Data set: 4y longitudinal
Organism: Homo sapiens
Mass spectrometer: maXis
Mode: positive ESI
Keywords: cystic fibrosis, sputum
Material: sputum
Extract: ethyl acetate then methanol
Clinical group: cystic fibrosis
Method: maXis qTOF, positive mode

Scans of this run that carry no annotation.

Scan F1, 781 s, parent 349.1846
<peaks>
153.1311 <29>
164.1081 <34>
248.7990 <13>
347.1798 <43>
349.1809 <100>
</peaks>

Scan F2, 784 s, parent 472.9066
<peaks>
135.0035 <44>
158.9633 <24>
174.9513 <24>
198.9591 <23>
200.9536 <100>
202.9894 <19>
203.0674 <20>
210.1213 <27>
221.0760 <21>
226.9538 <35>
241.0685 <32>
270.9407 <23>
403.2953 <24>
405.2040 <22>
453.2198 <20>
470.3517 <20>
471.2772 <31>
471.3225 <24>
</peaks>

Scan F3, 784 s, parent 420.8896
<peaks>
90.9733 <22>
150.9980 <37>
158.9687 <48>
165.0605 <31>
216.9214 <100>
218.9180 <22>
226.9538 <46>
237.1080 <19>
240.9171 <38>
256.9863 <29>
261.1474 <29>
308.9236 <26>
340.2653 <22>
353.2659 <21>
354.2688 <21>
384.2026 <30>
419.2298 <30>
419.2762 <32>
</peaks>

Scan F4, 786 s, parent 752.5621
<peaks>
120.9653 <34>
164.0098 <94>
226.9530 <100>
307.3021 <30>
308.9743 <31>
472.9179 <25>
609.5273 <26>
611.5528 <28>
613.5537 <45>
707.5002 <32>
708.5064 <34>
709.5294 <64>
709.6106 <32>
710.3818 <26>
711.3775 <29>
712.3875 <28>
750.5478 <50>
752.5576 <46>
</peaks>

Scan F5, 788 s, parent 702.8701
<peaks>
158.9649 <15>
184.0714 <2>
226.9531 <100>
227.9546 <5>
294.9422 <11>
362.9289 <34>
363.9366 <4>
364.9417 <2>
430.9154 <9>
498.9026 <3>
566.8983 <3>
</peaks>

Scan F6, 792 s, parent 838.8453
<peaks>
158.9643 <13>
226.9525 <100>
294.9415 <25>
362.9282 <64>
430.9176 <95>
431.9170 <9>
498.9027 <29>
566.8948 <28>
567.8985 <8>
768.5915 <16>
769.5956 <9>
772.5292 <13>
776.5945 <10>
808.5691 <11>
810.5959 <8>
835.6638 <17>
836.5991 <17>
836.6712 <8>
</peaks>

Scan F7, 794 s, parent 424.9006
<peaks>
125.0003 <48>
184.0781 <26>
186.9160 <30>
214.9174 <43>
220.9380 <100>
221.9438 <25>
224.9455 <26>
232.9291 <33>
247.1192 <24>
258.0403 <25>
264.2712 <31>
274.8860 <24>
280.9009 <27>
288.9285 <25>
321.2142 <23>
356.2268 <29>
373.1422 <27>
417.3360 <25>
</peaks>

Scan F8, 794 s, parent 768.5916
<peaks>
158.9653 <53>
184.0732 <100>
226.9489 <29>
246.9409 <22>
278.8964 <19>
288.9263 <23>
330.2916 <19>
418.8796 <22>
562.9249 <23>
564.5598 <20>
564.8316 <22>
646.2766 <22>
651.8589 <19>
664.7881 <20>
678.7928 <23>
709.5251 <32>
710.5181 <31>
768.5922 <37>
</peaks>

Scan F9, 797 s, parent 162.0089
<peaks>
91.0549 <31>
102.0185 <26>
107.0708 <31>
120.0821 <26>
121.0896 <33>
122.0947 <37>
128.0459 <24>
134.0257 <25>
134.1001 <68>
134.9235 <32>
134.9443 <34>
135.1067 <100>
136.1213 <35>
139.0275 <35>
148.1102 <33>
149.1285 <34>
152.9539 <27>
153.9523 <28>
</peaks>

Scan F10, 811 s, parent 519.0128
<peaks>
369.8471 <47>
370.8448 <49>
380.1563 <71>
388.1880 <47>
396.4898 <66>
403.8830 <66>
432.4774 <51>
438.3537 <50>
442.3588 <54>
442.4984 <61>
444.8150 <50>
451.5019 <57>
458.0415 <51>
469.4932 <51>
480.4885 <53>
498.5001 <100>
505.7614 <48>
508.0242 <63>
</peaks>

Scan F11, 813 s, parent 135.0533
<peaks>
82.9685 <65>
88.9497 <94>
92.0222 <77>
97.9294 <49>
108.0658 <47>
115.9677 <100>
119.0723 <42>
120.0827 <58>
120.9801 <57>
121.0907 <93>
</peaks>

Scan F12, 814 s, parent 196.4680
<peaks>
96.9373 <23>
118.9811 <24>
119.0809 <25>
131.9532 <22>
134.9430 <19>
134.9605 <19>
138.9506 <51>
143.9455 <23>
146.9975 <19>
153.0130 <24>
153.9598 <27>
156.9633 <73>
157.9637 <25>
162.9552 <22>
170.9235 <19>
174.9746 <100>
192.9841 <20>
193.2404 <24>
</peaks>

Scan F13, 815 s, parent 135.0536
<peaks>
89.0417 <29>
93.0695 <36>
94.0686 <41>
97.9609 <48>
97.9924 <28>
106.0641 <62>
106.9617 <34>
107.0750 <41>
115.9672 <32>
116.9320 <100>
118.0581 <45>
119.0744 <48>
119.8946 <22>
120.0812 <36>
121.0897 <96>
</peaks>

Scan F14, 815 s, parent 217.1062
<peaks>
100.9899 <37>
115.9805 <39>
125.9890 <54>
128.9867 <39>
134.9489 <40>
140.9176 <38>
146.9130 <40>
151.9268 <35>
155.9317 <52>
156.9663 <36>
161.9571 <42>
175.9451 <39>
176.9683 <41>
179.9926 <35>
180.9003 <39>
180.9297 <36>
200.0012 <100>
214.9360 <42>
</peaks>

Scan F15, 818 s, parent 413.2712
<peaks>
252.9252 <43>
292.9079 <81>
294.8388 <41>
313.8420 <48>
316.8549 <70>
320.8887 <40>
328.9318 <38>
334.8588 <56>
335.8580 <44>
343.8836 <56>
352.8743 <41>
353.8683 <42>
367.3673 <47>
368.3493 <41>
370.8837 <100>
377.9283 <38>
378.8755 <38>
395.8560 <44>
</peaks>

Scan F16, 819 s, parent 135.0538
<peaks>
93.0695 <35>
97.9598 <54>
97.9924 <29>
106.9658 <58>
108.0864 <36>
115.9698 <51>
116.9291 <32>
116.9449 <35>
117.9305 <31>
118.9290 <32>
120.0788 <80>
121.0887 <84>
122.0955 <43>
124.0132 <30>
124.9762 <100>
125.0481 <27>
125.9734 <43>
132.8831 <17>
</peaks>

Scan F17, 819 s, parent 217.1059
<peaks>
113.9639 <46>
115.9805 <48>
135.9426 <41>
140.9750 <53>
146.9999 <47>
159.9762 <45>
164.9224 <90>
173.9288 <70>
176.9426 <52>
184.9567 <43>
190.9097 <41>
191.9375 <100>
192.9417 <78>
200.0013 <79>
200.9552 <59>
200.9939 <44>
201.9431 <41>
205.9762 <41>
</peaks>

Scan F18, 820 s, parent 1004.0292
<peaks>
115.1397 <4>
463.8054 <14>
681.6796 <30>
693.6247 <9>
754.6700 <27>
800.6179 <10>
822.3480 <27>
861.8540 <29>
878.7039 <27>
941.1172 <34>
943.9984 <100>
944.0684 <25>
944.1418 <16>
944.9954 <39>
945.9650 <29>
949.4879 <22>
</peaks>

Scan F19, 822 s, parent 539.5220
<peaks>
243.1309 <27>
336.8999 <36>
395.4760 <24>
395.4813 <24>
442.4874 <44>
451.4926 <44>
452.0047 <26>
460.5067 <30>
481.4793 <23>
484.7995 <25>
486.8130 <24>
490.4952 <26>
498.4995 <98>
499.0039 <47>
506.0121 <29>
507.5048 <100>
508.0063 <38>
514.5132 <25>
</peaks>

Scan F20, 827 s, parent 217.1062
<peaks>
101.9502 <33>
128.9505 <35>
131.9761 <57>
148.0175 <34>
152.9219 <40>
152.9539 <33>
154.9385 <35>
158.9279 <34>
164.9250 <34>
165.9258 <40>
171.0146 <32>
174.9329 <34>
179.9700 <35>
182.9377 <100>
191.8761 <34>
200.9502 <40>
203.1412 <33>
217.1051 <34>
</peaks>

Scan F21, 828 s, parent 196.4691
<peaks>
89.0117 <22>
116.9277 <25>
116.9729 <22>
120.9538 <23>
121.0261 <24>
134.9436 <33>
138.9520 <70>
139.9503 <50>
141.9644 <22>
156.9626 <37>
161.9580 <22>
174.9759 <100>
175.9606 <24>
175.9771 <24>
179.9700 <24>
183.9485 <28>
192.9666 <25>
194.9067 <21>
</peaks>

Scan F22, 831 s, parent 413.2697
<peaks>
292.9109 <45>
306.8964 <26>
310.9116 <33>
316.8515 <48>
333.8703 <35>
334.8637 <77>
335.8625 <31>
343.3708 <26>
348.8691 <38>
350.8767 <35>
351.8792 <26>
352.8726 <100>
354.3849 <27>
368.8735 <35>
370.8829 <81>
371.8914 <29>
372.8711 <32>
405.3602 <27>
</peaks>

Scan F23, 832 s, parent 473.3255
<peaks>
257.2321 <26>
309.9091 <29>
312.8943 <27>
349.8773 <26>
361.8305 <25>
365.3619 <27>
372.8885 <25>
375.8960 <27>
377.1317 <34>
390.1943 <32>
394.8184 <25>
404.3351 <25>
415.2894 <27>
424.3747 <27>
429.8409 <25>
441.3631 <35>
446.8573 <29>
473.3270 <100>
</peaks>

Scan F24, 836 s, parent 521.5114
<peaks>
370.1572 <31>
407.8483 <56>
413.8428 <38>
419.4366 <39>
424.4772 <28>
425.8218 <30>
431.5260 <29>
435.3296 <41>
442.4843 <54>
449.3514 <30>
451.4924 <100>
454.8228 <29>
457.8541 <30>
461.0108 <35>
480.4796 <52>
480.9816 <45>
493.5413 <38>
498.5026 <42>
</peaks>
